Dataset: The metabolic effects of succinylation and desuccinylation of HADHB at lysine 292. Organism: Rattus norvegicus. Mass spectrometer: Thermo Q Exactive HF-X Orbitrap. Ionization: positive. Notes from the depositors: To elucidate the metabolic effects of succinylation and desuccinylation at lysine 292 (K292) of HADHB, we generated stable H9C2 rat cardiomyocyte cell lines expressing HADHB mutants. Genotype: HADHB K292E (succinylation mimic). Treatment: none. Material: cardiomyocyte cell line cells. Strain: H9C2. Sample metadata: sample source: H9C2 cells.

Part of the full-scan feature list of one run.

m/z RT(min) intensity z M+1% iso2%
482.4032 7.40 2.4e6 - - -
401.2632 7.41 6.4e6 1 26 8
452.3966 7.41 4.9e6 1 23 -
496.4204 7.41 4.6e6 1 27 -
408.3684 7.41 3.3e6 1 26 -
394.3527 7.41 1.2e6 - - -
357.2387 7.41 1.0e6 - - -
438.3775 7.43 1.9e6 1 28 -
503.3497 7.44 3.0e6 1 26 -
547.3787 7.44 1.4e6 1 33 -
454.3754 7.45 7.8e6 1 29 4
498.4011 7.45 6.3e6 - - -
459.3265 7.45 4.7e6 1 29 -
415.3026 7.45 2.7e6 1 23 -
519.3264 7.45 1.3e6 - - -
732.5553 7.49 4.0e6 - - -
762.5997 7.49 1.2e6 1 23 -
772.6129 7.50 2.6e6 1 51 -
777.5675 7.50 1.8e6 - - -
401.2883 7.50 1.4e6 1 29 -
834.6075 7.52 2.3e6 1 42 22
790.5883 7.53 4.4e6 1 46 17
767.4946 7.53 2.1e6 - - -
795.5385 7.53 2.0e6 - - -
811.5168 7.53 1.4e6 1 38 -
746.5602 7.54 8.8e6 1 43 -
707.4851 7.54 5.1e6 1 43 -
723.4681 7.54 3.3e6 1 34 14
751.5178 7.54 3.2e6 - - -
663.4627 7.55 1.1e7 1 35 7
679.4402 7.55 4.8e6 1 38 16
635.4159 7.57 8.5e6 1 36 14
642.5176 7.58 1.4e6 1 41 -
598.4899 7.59 2.6e6 1 40 -
509.4020 7.59 1.6e6 - - -
584.4726 7.59 1.3e6 1 31 -
554.4614 7.60 3.3e6 1 33 -
540.4490 7.60 1.7e6 1 43 -
124.0869 7.63 5.5e6 - - -
83.0610 7.63 1.0e6 - - -
749.5217 7.63 1.0e6 - - -
561.3982 7.64 5.4e6 1 31 -
503.3350 7.64 4.8e6 1 25 8
733.5468 7.64 4.5e6 1 48 -
510.4362 7.64 2.4e6 1 31 -
465.3790 7.64 2.2e6 1 30 -
605.4252 7.64 2.0e6 - - -
729.5862 7.64 1.5e6 1 28 -
517.3692 7.65 1.1e7 1 28 6
728.5927 7.65 3.2e6 - - -
496.4194 7.65 2.2e6 - - -
438.3778 7.67 9.3e6 1 24 4
443.3361 7.67 8.3e6 1 24 3
385.2937 7.67 5.6e6 1 23 5
363.3094 7.67 5.3e6 1 23 4
489.3184 7.67 4.0e6 - - -
533.3440 7.67 3.5e6 1 24 12
407.3381 7.67 3.1e6 1 28 6
445.2893 7.67 2.8e6 1 29 10
452.3965 7.67 2.1e6 1 34 -
381.3388 7.67 1.9e6 1 13 -
401.2621 7.67 1.8e6 1 23 -
421.3514 7.67 1.8e6 1 25 -
408.3684 7.67 1.8e6 - - -
336.3115 7.67 1.5e6 - - -
319.2832 7.67 1.3e6 1 18 -
451.3633 7.67 1.3e6 - - -
466.4120 7.67 9.4e5 1 25 -
459.3067 7.68 1.3e6 1 30 -
445.4075 7.69 2.3e6 1 29 -
396.3316 7.72 1.6e6 - - -
703.5777 7.73 2.1e6 1 43 -
352.3063 7.73 1.2e6 - - -
401.2867 7.74 1.5e6 1 25 -
357.2603 7.74 1.1e6 - - -
892.6536 7.74 9.3e5 1 58 24
848.6291 7.76 2.2e6 1 46 14
804.6022 7.77 4.5e6 1 48 -
809.5575 7.77 2.0e6 - - -
825.5308 7.77 1.4e6 1 42 -
765.5346 7.78 4.2e6 - - -
124.0868 7.78 2.2e6 - - -
781.5005 7.78 2.2e6 1 33 -
766.5262 7.78 1.5e6 - - -
721.5076 7.79 7.3e6 1 44 11
737.4764 7.79 3.5e6 1 38 17
693.4554 7.81 5.7e6 1 38 14
700.5590 7.81 9.8e5 1 57 -
649.4255 7.82 8.8e6 1 37 15
656.5286 7.82 1.7e6 1 37 -
642.5168 7.82 9.6e5 1 32 -
612.5079 7.83 3.0e6 1 36 -
598.4895 7.83 1.3e6 1 41 -
635.4078 7.87 1.1e6 - - -
575.4135 7.88 1.0e7 1 32 7
619.4408 7.88 3.7e6 1 38 8
547.3592 7.88 2.4e6 - - -
523.4217 7.88 9.6e5 - - -
561.3766 7.89 9.7e6 1 32 12
568.4767 7.89 2.0e6 1 31 -
